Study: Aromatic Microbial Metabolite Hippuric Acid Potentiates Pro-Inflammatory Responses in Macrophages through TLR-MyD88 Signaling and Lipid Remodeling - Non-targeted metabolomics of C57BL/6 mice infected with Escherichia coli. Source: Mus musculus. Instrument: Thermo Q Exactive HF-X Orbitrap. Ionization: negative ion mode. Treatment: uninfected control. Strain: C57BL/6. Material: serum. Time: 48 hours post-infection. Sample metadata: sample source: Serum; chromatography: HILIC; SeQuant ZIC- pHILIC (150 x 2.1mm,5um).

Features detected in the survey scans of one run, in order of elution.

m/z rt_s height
96.9697 824 1.5e6
227.9925 824 5.3e5
93.0345 825 4.1e6
94.9903 825 6.3e5
96.9697 828 1.5e6
78.9590 828 1.5e6
84.0091 830 3.5e6
86.9747 830 2.2e6
272.9242 830 7.3e5
174.9530 831 6.2e5
156.9445 832 4.3e5
93.0345 836 3.8e6
183.1125 836 6.6e5
143.1076 837 2.5e6
131.0825 837 2.1e6
91.0220 839 3.7e6
121.0294 839 1.7e6
138.0196 841 3.2e6
78.9590 841 1.6e6
183.1125 841 1.3e6
73.0294 841 1.1e6
371.0502 841 2.9e5
143.1076 842 2.5e6
174.9526 843 6.3e5
84.0090 844 3.5e6
131.0825 844 2.9e6
115.0763 844 1.9e6
183.1125 844 1.4e6
525.0326 844 9.5e5
156.0778 844 3.1e5
174.1014 844 2.3e5
699.1452 844 2.3e5
73.0294 845 1.1e6
700.9975 845 6.4e5
93.0345 846 3.9e6
121.0294 848 1.8e6
91.0220 850 3.8e6
84.0091 850 3.6e6
219.1754 850 3.4e6
87.0451 850 1.5e6
